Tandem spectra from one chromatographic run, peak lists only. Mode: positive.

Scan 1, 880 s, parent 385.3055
minor: 303.2111 234.1873 128.1126 119.0546 99.0489 93.0745 91.0586 79.0582 67.0578
intermediate: 302.2084 123.1231 84.0852 81.0741
dominant: 385.3047 102.0966

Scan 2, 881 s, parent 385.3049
minor: 303.2115 234.1886 128.1130 119.0555 105.0753 103.0997 95.0899 79.0584
intermediate: 123.1231 84.0851 81.0742
dominant: 385.3047 302.2086 102.0965

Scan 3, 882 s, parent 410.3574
minor: 265.2071 223.1581 195.1255 150.1353 143.0919 128.1497 105.0749 91.0593 81.0741
dominant: 410.3579

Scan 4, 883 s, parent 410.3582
minor: 265.2060 196.2158 195.1249 183.1242 179.0938 173.1403 169.1095 143.0919 141.0766 128.1500 119.0914 105.0749 91.0592
dominant: 410.3575

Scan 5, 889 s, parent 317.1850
minor: 299.2095
dominant: 317.1851

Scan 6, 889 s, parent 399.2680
minor: 230.1358 211.1212 183.1248 179.1145 173.1040 159.0878 147.0872 145.1083 143.0921 127.1178 119.0913 110.1101 105.0754 95.0541 91.0589 83.0898 81.0743 79.0585 67.0578
intermediate: 229.1323 201.1362
dominant: 109.1066

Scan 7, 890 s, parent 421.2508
minor: 268.1502 119.0546
intermediate: 267.1466
dominant: 421.2507

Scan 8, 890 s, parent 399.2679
minor: 229.1321 211.1210 201.1362 183.1251 173.1400 173.1040 159.0876 147.0871 137.1025 127.1179 119.0912 110.1099 105.0752 95.0539 91.0591 81.0741 79.0585 67.0579
dominant: 109.1066

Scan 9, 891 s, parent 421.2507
minor: 268.1491
intermediate: 267.1466
dominant: 421.2504

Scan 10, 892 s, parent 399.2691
minor: 211.1214 183.1249 173.1404 173.1040 159.0874 147.0870 143.0921 137.1026 127.1179 119.0917 110.1100 105.0755 95.0540 91.0589 81.0742 79.0582 67.0577
intermediate: 229.1323 201.1364
dominant: 109.1066

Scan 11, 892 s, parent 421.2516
minor: 268.1507
intermediate: 267.1463
dominant: 421.2506

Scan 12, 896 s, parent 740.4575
minor: 453.3108 421.2513 397.2491 345.2188 331.1989 324.2292 102.0965 99.0490 95.0908 84.0851 79.0585
intermediate: 372.2351 202.1161 145.0565 123.1229 81.0740
dominant: 740.4569 371.2320

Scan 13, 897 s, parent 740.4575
minor: 397.2488 373.2383 331.2010 324.2306 102.0965 101.0286 99.0488 95.0899 84.0851 79.0589
intermediate: 372.2355 202.1160 145.0565 123.1229 81.0740
dominant: 740.4567 371.2319

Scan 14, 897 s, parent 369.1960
minor: 283.1218 227.0563 121.0705 106.0784 93.0748 91.0586 77.0427
intermediate: 314.1362 257.0680 175.0235 105.0752
dominant: 313.1326 83.0535

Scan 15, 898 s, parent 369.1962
minor: 227.0561 175.0230 147.1242 121.0707 91.0587 84.0566 77.0427
intermediate: 314.1350 257.0679 105.0752
dominant: 313.1322 83.0535

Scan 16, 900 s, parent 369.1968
minor: 258.0710 227.0570 175.0238 91.0592 84.0565
intermediate: 314.1360 257.0685 105.0753
dominant: 313.1326 83.0534

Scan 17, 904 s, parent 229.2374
minor: 229.2376 213.1727 174.1749 156.1451 131.1686 131.0915 91.0596
dominant: 173.1729 130.1654

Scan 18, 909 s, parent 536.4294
minor: 445.3664 444.3635 366.2935 338.2973 233.2231 211.1205 208.2158 183.1256 179.0927 168.1816 168.1007 142.1666 119.0910 109.1066 107.0911 105.0758 100.1174 93.0746 91.0588 67.0579
intermediate: 119.0550
dominant: 536.4285

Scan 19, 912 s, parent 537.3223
minor: 444.3629 119.0549 109.1066 81.0736
dominant: 537.3221

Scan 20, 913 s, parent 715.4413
minor: 384.2377 381.2177 303.1656 248.1467
intermediate: 715.4392 383.2312 356.2066 302.1613 274.1639 273.1574 195.0111
dominant: 382.2253 355.2017

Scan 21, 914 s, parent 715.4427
minor: 384.2377 303.1651 248.1489 192.1196
intermediate: 715.4412 383.2326 356.2061 302.1607 274.1648 273.1571 195.0120
dominant: 382.2265 355.2023

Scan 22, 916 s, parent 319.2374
minor: 317.2201 141.0768 131.0925 105.0754 91.0590
dominant: 319.2375

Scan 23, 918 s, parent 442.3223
minor: 387.3228 336.2616 184.1416 115.0448 95.0905 91.0590 79.0582 67.0579
intermediate: 416.2439 386.3205 202.1159 159.0730 145.0564 123.1227 102.0965 99.0488 84.0852 81.0738
dominant: 442.3221 335.7602 335.2587 216.1324

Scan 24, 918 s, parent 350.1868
minor: 350.1869 256.1652 218.1407 162.0758 137.0625 125.1216 123.1227 107.0914 81.0742 74.0640
intermediate: 138.0561 124.1183
dominant: 136.0589

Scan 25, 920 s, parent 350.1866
minor: 350.1870 256.1655 162.0758 137.0622 123.1228 107.0909 81.0742 74.0641
intermediate: 138.0562 124.1183
dominant: 136.0589

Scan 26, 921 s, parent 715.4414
minor: 384.2358 303.1643 275.1696 248.1481 192.1201
intermediate: 715.4417 383.2321 356.2066 302.1604 274.1648 273.1579 195.0123
dominant: 382.2265 355.2022

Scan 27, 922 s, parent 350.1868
minor: 350.1870 256.1653 162.0756 137.0623 123.1230 107.0909 81.0743 74.0640
intermediate: 138.0560 124.1182
dominant: 136.0589

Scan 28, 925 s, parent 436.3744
minor: 421.3484 406.3245 346.3232 336.3029 263.1902 235.1576 179.0922 169.1096 157.1074 156.1812 129.0763 128.1499 105.0747 91.0595 81.0738
intermediate: 344.3090
dominant: 436.3732

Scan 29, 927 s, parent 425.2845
minor: 255.1486 237.1373 227.1526 199.1206 179.1148 179.0940 173.1036 159.0877 143.0922 135.0871 128.0685 127.1175 121.0703 119.0913 110.1100 105.0749 95.0538 91.0588 81.0742 79.0582 67.0578
dominant: 109.1065

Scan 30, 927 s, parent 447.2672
minor: 294.1660
intermediate: 293.1630
dominant: 447.2671

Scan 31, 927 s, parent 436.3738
minor: 421.3486 406.3269 346.3233 345.3129 263.1904 235.1572 223.1576 221.1420 209.1417 207.1262 169.1102 156.1818 143.0924 142.0843 128.1497 105.0747 91.0589
intermediate: 344.3089
dominant: 436.3736

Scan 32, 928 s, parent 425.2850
minor: 255.1490 227.1529 209.1419 179.1145 179.0940 159.0879 155.1139 145.1088 137.1030 135.0871 133.0708 127.1186 119.0915 110.1098 107.0908 105.0755 95.0542 91.0591 81.0741 79.0585 67.0579
dominant: 109.1068

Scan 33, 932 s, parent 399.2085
minor: 227.0568 175.0229 128.0678 91.0584
intermediate: 344.1469 287.0802 119.0547 83.0536
dominant: 343.1447

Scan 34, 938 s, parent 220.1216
minor: 205.0981 142.0720 116.0667 65.0422
intermediate: 143.0797 128.0683 115.0598 92.0541
dominant: 220.1217

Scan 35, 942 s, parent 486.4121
minor: 329.2614 105.0754 102.0965 99.0495 91.0594 85.0693 84.0853 81.0740
intermediate: 387.3241 346.2888
dominant: 486.4121 386.3203

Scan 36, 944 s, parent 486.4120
minor: 430.3481 388.3272 347.2912 346.2881 329.2603 131.0918 123.1228 117.0754 105.0752 102.0963 99.0489 93.0748 91.0591 85.0694 84.0852 81.0742 79.0583 77.0427 67.0578
intermediate: 387.3231
dominant: 486.4117 386.3200

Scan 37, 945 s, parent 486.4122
minor: 388.3262 347.2917 329.2610 184.1785 131.0921 123.1230 117.0760 105.0755 102.0965 99.0494 95.0907 93.0747 91.0590 85.0694 84.0852 81.0744 79.0583 67.0578
intermediate: 387.3236 346.2881
dominant: 486.4120 386.3204

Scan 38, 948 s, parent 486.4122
minor: 430.3484 388.3276 347.2919 346.2877 329.2610 184.1780 131.0921 123.1227 117.0750 105.0750 99.0491 93.0742 91.0588 85.0695 84.0851 81.0739 79.0583 67.0580
intermediate: 387.3233 102.0963
dominant: 486.4121 386.3204

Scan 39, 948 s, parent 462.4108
minor: 460.3130 406.3481 364.3255 323.2909 306.2633 123.1236 107.0908 102.0966 95.0902 93.0747 91.0591 85.0693 84.0852 81.0742 79.0584 67.0577 62.0637
intermediate: 363.3227 322.2870 305.2604
dominant: 462.4116 362.3197

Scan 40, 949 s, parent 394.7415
minor: 394.7419 372.2357 348.2347 251.1679 203.1203 125.1217 107.0910 102.0967 99.0494 84.0850
intermediate: 371.2321 347.7312 211.1277 202.1165 163.1174 145.0566 138.0559 123.1231 81.0743
dominant: 210.1284 136.0588 124.1182

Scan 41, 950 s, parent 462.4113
minor: 406.3466 364.3256 323.2902 306.2633 184.1784 123.1228 102.0965 95.0902 93.0746 85.0693 84.0853 81.0742 79.0587 67.0581 62.0636
intermediate: 363.3232 322.2870 305.2597
dominant: 462.4111 362.3197

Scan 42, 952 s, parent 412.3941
minor: 356.3310 273.2738 256.2460 123.1222 102.0966 85.0694 84.0854 81.0749 62.0637
intermediate: 313.3057 272.2698 255.2425
dominant: 412.3945 312.3025

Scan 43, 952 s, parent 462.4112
minor: 460.3140 406.3477 323.2920 306.2652 305.2600 123.1229 102.0968 95.0902 93.0748 85.0693 84.0855 81.0744 79.0584 67.0580
intermediate: 363.3233 322.2870
dominant: 462.4114 362.3196

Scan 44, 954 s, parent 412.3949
minor: 356.3296 256.2472 123.1219 102.0965 85.0690 84.0849 81.0744 71.0892 67.0582
intermediate: 313.3050 272.2695 255.2424
dominant: 412.3937 312.3019

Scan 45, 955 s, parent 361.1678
minor: 341.3374 312.2660 302.2090 284.2787 202.1166 123.1230 84.0853 81.0739
intermediate: 340.3343 283.2754 102.0963
dominant: 361.1679

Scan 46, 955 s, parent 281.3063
minor: 227.0571 84.0727
intermediate: 97.0811
dominant: 281.3069

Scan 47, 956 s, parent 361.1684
minor: 341.3373 312.2662 303.2116 284.2773 234.1878 202.1157 184.1785 95.0900 84.0850 81.0740 67.0581 62.0630
intermediate: 302.2088 283.2746 123.1229
dominant: 361.1680 340.3344 102.0966

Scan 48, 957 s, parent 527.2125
minor: 480.2571 472.1508 358.1432 133.0928 89.0644
intermediate: 471.1476
dominant: 527.2128

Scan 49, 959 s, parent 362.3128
minor: 341.3378 312.2662 303.2118 300.3021 284.2786 234.1884 128.1141 103.0997 95.0904 84.0853 79.0584 62.0635
intermediate: 340.3347 302.2090 283.2753 123.1227 81.0742
dominant: 362.3119 102.0966

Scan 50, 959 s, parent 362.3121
minor: 341.3381 303.2115 284.2781 234.1879 128.1127 124.1259 103.1002 95.0908 84.0851 79.0584 62.0636
intermediate: 340.3348 302.2086 283.2752 123.1228 81.0741
dominant: 362.3120 102.0965

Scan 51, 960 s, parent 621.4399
minor: 267.9524 247.9433 246.9325 245.9472 229.9316 228.9203 227.9362 225.9409 212.9254
dominant: 621.4399

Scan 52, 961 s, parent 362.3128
minor: 341.3368 312.2663 303.2124 284.2787 234.1882 184.1782 128.1136 124.1265 103.1001 95.0902 62.0635
intermediate: 340.3346 302.2086 283.2749 123.1229 84.0850 81.0741
dominant: 362.3120 102.0966

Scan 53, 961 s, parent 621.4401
minor: 540.0248 290.9395 274.9429 267.9523 248.9274 247.9444 246.9302 245.9474 243.9509 229.9307 228.9205 227.9359 225.9400 212.9242 186.9709 125.9977
dominant: 621.4389

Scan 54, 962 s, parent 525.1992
minor: 525.1992 471.1417 414.0737 337.0378 239.0565 175.0231 147.1237 141.0757 129.0754 115.0594 83.0537
intermediate: 470.1383 413.0711
dominant: 469.1346

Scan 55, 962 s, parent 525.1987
minor: 525.1987 414.0721 337.0366 239.0573 175.0239 157.0831 141.0766 129.0753 128.0685 115.0597
intermediate: 470.1382 413.0704 83.0535
dominant: 469.1348

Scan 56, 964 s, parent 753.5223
minor: 185.0843 125.0058 86.1006
dominant: 753.5220 184.0817

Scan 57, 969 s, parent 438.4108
minor: 382.3477 299.2894 282.2631 102.0966 85.0694 84.0853 83.0898 81.0741 69.0735 67.0581 62.0636
intermediate: 339.3222 298.2859 281.2595
dominant: 438.4107 338.3189

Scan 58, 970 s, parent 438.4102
minor: 382.3450 299.2898 282.2617 123.1227 102.0965 95.0903 85.0686 84.0851 81.0744 69.0735
intermediate: 339.3214 298.2859 281.2592
dominant: 438.4106 338.3189

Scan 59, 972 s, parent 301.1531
intermediate: 245.0885
dominant: 301.1531

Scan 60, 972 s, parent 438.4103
minor: 299.2900 282.2623 123.1235 95.0899 85.0693 84.0848 81.0738 69.0736 67.0580 62.0636
intermediate: 339.3218 298.2859 281.2588 102.0964
dominant: 438.4103 338.3186

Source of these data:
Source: Pseudo-nitzschia multistriata
MS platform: Bruker Daltonics maXis series
Preparation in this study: Cells filtered, lyophilized, sequentially extracted with dichloromethane, dichloromethane:methanol 1:1 and methanol; C18 UPLC, water/acetonitrile with formic acid, positive ESI, Bruker maXis QToF data-dependent MS/MS.
Study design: The marine diatom Pseudo-nitzschia multistriata was studied during sexual reproduction. Vegetative monocultures of two opposite mating types were compared with mixed cultures (cross) at three harvest times. Cell extracts were profiled by untargeted LC-MS/MS.
Material: cell pellet endo-metabolites
Medium: artificial sea water
Title: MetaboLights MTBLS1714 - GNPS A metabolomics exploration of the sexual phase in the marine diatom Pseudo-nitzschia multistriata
